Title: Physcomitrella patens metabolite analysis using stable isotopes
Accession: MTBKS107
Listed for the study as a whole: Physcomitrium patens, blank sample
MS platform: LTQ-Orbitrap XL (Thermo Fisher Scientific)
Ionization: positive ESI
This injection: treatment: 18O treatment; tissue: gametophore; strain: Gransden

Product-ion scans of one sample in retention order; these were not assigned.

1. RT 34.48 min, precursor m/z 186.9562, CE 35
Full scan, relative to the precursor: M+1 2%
strong (>30%): 145.961
medium (5-30%): 115.071 125.030 143.006 97.040 129.072 163.927

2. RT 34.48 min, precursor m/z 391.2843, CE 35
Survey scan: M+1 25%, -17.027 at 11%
strong (>30%): 149.106 278.894
medium (5-30%): 342.237 167.052 341.155 260.094 373.103 356.179 260.840
weak (<5%): 358.430 359.974

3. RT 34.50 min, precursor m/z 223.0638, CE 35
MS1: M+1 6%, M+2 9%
strong (>30%): 207.101
medium (5-30%): 208.102 209.052

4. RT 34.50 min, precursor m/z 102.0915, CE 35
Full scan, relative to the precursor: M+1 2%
strong (>30%): 81.664 60.152 90.398
medium (5-30%): 74.096

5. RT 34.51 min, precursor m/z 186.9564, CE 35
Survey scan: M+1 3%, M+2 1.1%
strong (>30%): 145.923
medium (5-30%): 115.067 142.940 124.986 97.004 163.984 129.068
weak (<5%): 88.045

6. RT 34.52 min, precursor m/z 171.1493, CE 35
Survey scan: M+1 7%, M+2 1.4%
strong (>30%): 89.073
medium (5-30%): 72.094 153.100

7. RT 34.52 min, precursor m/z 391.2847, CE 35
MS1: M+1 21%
strong (>30%): 149.054 278.891
medium (5-30%): 342.299 167.102 373.057 341.185 355.698 359.873 374.030
weak (<5%): 358.860

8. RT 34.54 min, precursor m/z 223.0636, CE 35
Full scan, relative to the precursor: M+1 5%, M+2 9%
strong (>30%): 207.089
medium (5-30%): 208.051 209.008

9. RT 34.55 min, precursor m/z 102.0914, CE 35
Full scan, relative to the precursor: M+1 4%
strong (>30%): 83.893
medium (5-30%): 90.949 69.054

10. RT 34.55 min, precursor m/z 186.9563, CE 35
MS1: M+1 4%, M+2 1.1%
strong (>30%): 145.921
medium (5-30%): 115.037 125.050 143.110 96.993 163.872 129.047

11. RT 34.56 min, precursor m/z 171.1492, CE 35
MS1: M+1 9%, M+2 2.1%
strong (>30%): 89.116
medium (5-30%): 153.139

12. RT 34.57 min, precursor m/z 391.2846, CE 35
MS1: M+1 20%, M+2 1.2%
strong (>30%): 149.044 279.077
medium (5-30%): 167.044 342.307 341.301 373.445 278.343
weak (<5%): 360.149 359.100 374.317

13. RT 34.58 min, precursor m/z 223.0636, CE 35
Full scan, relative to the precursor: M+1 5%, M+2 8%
strong (>30%): 207.090
medium (5-30%): 208.042 209.026

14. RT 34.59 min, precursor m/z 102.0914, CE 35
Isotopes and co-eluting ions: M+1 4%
strong (>30%): 81.678 60.156
medium (5-30%): 90.492 89.849 74.253

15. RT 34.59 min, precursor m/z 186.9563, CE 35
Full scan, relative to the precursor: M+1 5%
strong (>30%): 145.928
medium (5-30%): 115.002 125.008 142.908 97.038 129.002 163.959
weak (<5%): 88.124

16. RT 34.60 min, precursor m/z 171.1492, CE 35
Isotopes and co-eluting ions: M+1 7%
strong (>30%): 89.125
medium (5-30%): 153.197
weak (<5%): 130.085

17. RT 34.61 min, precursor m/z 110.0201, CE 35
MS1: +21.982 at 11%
strong (>30%): 89.710
medium (5-30%): 98.321

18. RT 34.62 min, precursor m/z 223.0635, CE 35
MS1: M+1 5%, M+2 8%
strong (>30%): 207.083
medium (5-30%): 208.040 209.038

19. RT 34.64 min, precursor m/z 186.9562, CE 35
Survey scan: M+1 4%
strong (>30%): 145.955
medium (5-30%): 115.031 124.987 142.931 97.128 163.964 129.027
weak (<5%): 88.121

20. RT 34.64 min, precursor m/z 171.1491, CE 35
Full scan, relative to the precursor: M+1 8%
strong (>30%): 153.184 130.011 143.071 111.082
medium (5-30%): 135.125 127.157 150.138 162.146 113.117 97.080 129.073 139.137 109.140 156.165

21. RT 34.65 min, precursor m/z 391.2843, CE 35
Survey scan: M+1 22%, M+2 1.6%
strong (>30%): 149.059
medium (5-30%): 278.954 342.318 167.134 341.288 373.046 374.128 278.335
weak (<5%): 356.166 354.897 358.999

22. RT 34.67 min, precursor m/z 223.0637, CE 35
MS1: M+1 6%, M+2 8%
strong (>30%): 207.035
medium (5-30%): 208.099 209.074

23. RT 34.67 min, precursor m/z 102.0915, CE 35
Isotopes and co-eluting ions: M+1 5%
strong (>30%): 84.117 98.970
medium (5-30%): 69.974 74.930

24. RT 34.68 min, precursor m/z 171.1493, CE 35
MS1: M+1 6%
strong (>30%): 153.071 130.062 128.974 135.124
medium (5-30%): 109.092 156.006 97.100 140.999 92.097
weak (<5%): 153.993 70.974 139.163 152.115

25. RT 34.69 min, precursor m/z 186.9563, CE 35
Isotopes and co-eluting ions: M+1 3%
strong (>30%): 145.943 115.033
medium (5-30%): 124.948 142.976 97.092 129.011 163.937
weak (<5%): 88.110

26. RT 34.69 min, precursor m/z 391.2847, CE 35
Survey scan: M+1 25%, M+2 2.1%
strong (>30%): 149.105 342.196 279.039
medium (5-30%): 166.965 341.320 373.296 260.053 356.141 260.780
weak (<5%): 360.161 374.017 354.876

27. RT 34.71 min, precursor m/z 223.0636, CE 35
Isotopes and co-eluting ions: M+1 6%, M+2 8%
strong (>30%): 207.056
medium (5-30%): 208.061 209.040
weak (<5%): 205.119

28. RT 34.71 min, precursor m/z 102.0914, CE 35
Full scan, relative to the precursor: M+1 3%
strong (>30%): 81.616 60.142
medium (5-30%): 90.418 74.195

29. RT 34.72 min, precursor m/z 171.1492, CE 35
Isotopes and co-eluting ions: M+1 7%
strong (>30%): 153.168 130.094 143.127 150.056
medium (5-30%): 113.123 97.082 83.106 125.160 108.991 114.941 126.118 126.982
weak (<5%): 147.917 136.161

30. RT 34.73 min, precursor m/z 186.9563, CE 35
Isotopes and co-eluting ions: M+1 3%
strong (>30%): 146.023
medium (5-30%): 115.059 125.035 142.986 97.040 128.935 163.938
weak (<5%): 88.074
